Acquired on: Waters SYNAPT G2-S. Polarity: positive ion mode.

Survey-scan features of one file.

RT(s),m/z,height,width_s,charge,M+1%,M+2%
208,229.141,1.9e3,25,-,-,-
208,232.100,1.2e3,33,-,-,-
208,291.120,8.7e2,36,-,-,-
208,261.149,6.4e2,16,-,-,-
208,217.105,5.2e2,124,-,-,-
208,225.125,4.9e2,25,-,-,-
208,339.177,4.8e2,20,-,-,-
208,313.118,4.3e2,23,-,-,-
213,449.179,2.4e3,20,-,-,-
213,287.146,2.3e3,25,-,-,-
213,151.040,2.1e3,20,-,-,-
213,447.197,2.0e3,25,-,-,-
213,233.153,1.9e3,16,-,-,-
213,381.118,1.6e3,16,-,-,-
213,250.112,1.0e3,13,-,-,-
213,215.144,9.0e2,21,-,-,-
213,125.097,7.5e2,73,-,-,-
213,427.196,5.6e2,32,-,-,-
213,454.208,4.3e2,28,-,-,-
213,255.158,3.4e2,33,-,-,-
216,450.177,1.8e3,12,-,-,-
216,269.137,1.7e3,20,-,-,-
216,305.136,1.2e3,28,-,-,-
216,309.168,6.0e2,40,-,-,-
216,191.939,3.8e2,41,-,-,-
221,163.112,1.2e3,20,-,-,-
221,285.131,6.8e2,33,-,-,-
221,185.096,4.4e2,36,-,-,-
221,220.110,4.3e2,41,-,-,-
224,365.121,2.5e3,28,-,-,-
224,433.168,2.0e3,16,-,-,-
224,425.177,1.5e3,16,-,-,-
224,217.085,5.8e2,28,-,-,-
224,177.958,3.1e2,43,-,-,-
229,203.107,2.5e3,15,-,-,-
229,189.091,2.5e3,36,-,-,-
229,209.154,2.4e3,23,-,-,-
229,153.055,2.3e3,36,-,-,-
229,221.117,1.9e3,12,-,-,-
229,471.219,1.8e3,20,-,-,-
229,151.076,1.7e3,25,-,-,-
229,223.133,1.2e3,15,-,-,-
229,287.131,1.1e3,20,-,-,-
229,355.136,8.9e2,45,-,-,-
229,165.128,8.5e2,25,-,-,-
229,485.199,4.1e2,45,-,-,-
229,184.885,3.7e2,125,-,-,-
233,477.136,1.1e3,28,-,-,-
233,279.123,8.2e2,43,-,-,-
233,507.241,5.6e2,28,-,-,-
233,323.185,4.0e2,41,-,-,-
233,116.976,3.6e2,53,-,-,-
233,103.956,2.9e2,28,-,-,-
236,211.132,2.5e3,23,-,-,-
236,167.107,2.2e3,15,-,-,-
236,263.090,2.2e3,15,-,-,-
236,223.096,1.9e3,15,-,-,-
236,497.125,1.9e3,20,1,22,-
236,185.117,1.7e3,36,-,-,-
236,271.152,1.7e3,61,-,-,-
236,405.115,1.7e3,25,-,-,-
236,401.141,1.4e3,36,-,-,-
236,205.086,9.2e2,16,-,-,-
236,273.112,7.0e2,65,-,-,-
236,408.135,4.9e2,25,-,-,-
236,214.986,4.3e2,23,-,-,-
236,102.014,3.9e2,25,-,-,-
236,196.912,3.3e2,69,-,-,-
241,423.126,2.0e3,25,-,-,-
241,335.147,1.2e3,28,-,-,-
241,259.133,5.9e2,36,-,-,-
241,180.103,3.8e2,81,-,-,-
244,191.143,2.2e3,25,-,-,-
244,443.155,2.1e3,23,-,-,-
244,297.076,8.0e2,48,-,-,-
244,408.138,6.6e2,32,-,-,-
244,295.115,5.2e2,40,-,-,-
244,410.152,4.6e2,84,-,-,-
244,131.951,4.4e2,56,-,-,-
244,411.158,4.1e2,41,-,-,-
244,192.949,4.0e2,40,-,-,-
244,474.206,3.8e2,33,-,-,-
244,201.956,3.7e2,48,-,-,-
244,451.158,2.5e2,43,-,-,-
249,399.163,1.3e3,36,-,-,-
249,125.987,1.3e3,303,-,-,-
249,167.918,7.1e2,177,-,-,-
249,289.106,5.7e2,45,-,-,-
252,326.197,1.3e3,41,-,-,-
252,291.124,5.3e2,40,-,-,-
257,133.065,1.7e3,15,-,-,-
257,451.194,1.6e3,15,-,-,-
257,182.058,1.5e3,15,-,-,-
257,139.008,1.1e3,23,-,-,-
257,563.241,5.0e2,20,-,-,-
257,252.128,4.7e2,25,-,-,-
257,156.042,4.2e2,152,-,-,-
261,523.253,2.3e3,33,1,31,-
261,473.199,2.0e3,23,-,-,-
261,455.189,1.5e3,65,1,21,-
261,274.088,1.1e3,36,-,-,-
261,175.148,7.2e2,28,-,-,-
261,423.130,6.4e2,28,-,-,-
261,187.148,4.1e2,36,-,-,-
261,469.170,4.0e2,23,-,-,-
261,282.221,3.5e2,56,-,-,-
261,309.937,2.4e2,32,-,-,-
264,409.146,2.3e3,36,-,-,-
264,215.127,1.8e3,25,-,-,-
269,355.173,1.9e3,20,-,-,-
269,413.142,1.8e3,41,-,-,-
269,229.156,8.4e2,20,-,-,-
272,183.116,2.2e3,17,-,-,-
272,187.112,2.1e3,17,-,-,-
272,202.067,2.1e3,12,-,-,-
272,235.095,2.0e3,21,-,-,-
272,157.101,1.9e3,28,-,-,-
272,189.128,1.8e3,17,-,-,-
272,141.070,1.7e3,17,-,-,-
272,460.109,1.7e3,17,-,-,-
272,145.064,1.7e3,25,-,-,-
272,217.086,1.6e3,25,-,-,-
272,109.102,1.5e3,23,-,-,-
272,115.055,1.5e3,17,-,-,-
272,161.096,1.4e3,17,-,-,-
272,159.081,1.4e3,36,-,-,-
272,171.117,1.4e3,21,-,-,-
272,199.111,1.4e3,17,-,-,-
272,121.101,1.3e3,21,-,-,-
272,263.128,1.3e3,28,-,-,-
272,207.138,1.2e3,36,-,-,-
272,114.066,1.2e3,20,-,-,-
272,169.101,1.1e3,20,-,-,-
272,155.085,1.1e3,43,-,-,-
272,281.138,1.1e3,45,-,-,-
272,232.998,9.8e2,21,-,-,-
272,277.140,9.4e2,36,-,-,-
272,141.128,8.5e2,24,-,-,-
272,245.116,8.0e2,25,-,-,-
272,152.063,8.0e2,17,-,-,-
272,209.085,6.1e2,32,-,-,-
272,325.164,4.8e2,25,-,-,-
272,353.158,4.7e2,84,-,-,-
272,195.087,4.2e2,40,-,-,-
277,140.069,1.7e3,288,-,-,-
277,137.060,1.3e3,21,-,-,-
277,233.152,1.2e3,28,-,-,-
277,446.146,9.8e2,28,-,-,-
277,363.217,7.2e2,23,-,-,-
277,251.094,4.8e2,28,-,-,-
277,275.092,4.7e2,36,-,-,-
277,372.236,4.2e2,28,-,-,-
277,247.892,2.7e2,71,-,-,-
281,211.132,1.3e3,13,-,-,-
281,117.935,9.0e2,157,-,-,-
281,191.071,7.8e2,28,-,-,-
281,339.178,5.2e2,77,-,-,-
285,354.228,2.2e3,28,-,-,-
285,266.062,6.9e2,28,-,-,-
285,370.220,6.2e2,36,-,-,-
289,205.122,2.3e3,16,-,-,-
289,446.086,2.3e3,24,-,-,-
289,201.127,2.1e3,20,-,-,-
289,284.071,1.8e3,12,-,-,-
289,249.150,1.7e3,25,-,-,-
289,128.063,1.6e3,16,-,-,-
289,405.086,1.5e3,24,-,-,-
289,183.118,1.3e3,16,-,-,-
289,295.150,1.3e3,16,-,-,-
289,129.070,1.3e3,20,-,-,-
289,147.081,1.2e3,23,-,-,-
289,139.956,1.1e3,33,-,-,-
289,141.070,1.1e3,20,-,-,-
289,187.112,1.1e3,25,-,-,-
289,453.103,1.1e3,28,-,-,-
289,161.059,8.6e2,31,-,-,-
289,154.967,8.2e2,56,-,-,-
289,427.157,7.5e2,23,-,-,-
289,469.169,5.3e2,35,-,-,-
289,220.112,2.8e2,68,-,-,-
292,407.167,2.1e3,15,-,-,-
292,223.170,1.0e3,31,-,-,-
292,279.119,7.7e2,28,-,-,-
292,309.081,4.0e2,35,-,-,-
292,199.181,2.6e2,25,-,-,-
297,191.143,1.9e3,20,-,-,-
297,151.923,1.0e3,185,-,-,-
297,486.232,9.2e2,36,-,-,-
297,130.967,8.6e2,141,-,-,-
297,208.944,7.9e2,129,-,-,-
297,229.087,6.1e2,23,-,-,-
297,201.956,4.0e2,64,-,-,-
297,317.121,2.5e2,40,-,-,-
301,411.161,2.0e3,16,1,26,-
301,268.911,1.6e3,164,-,-,-
301,236.939,1.1e3,169,-,-,-
301,307.115,1.1e3,23,-,-,-
301,144.992,8.3e2,201,-,-,-
301,209.939,6.7e2,116,-,-,-
301,237.935,5.2e2,125,-,-,-
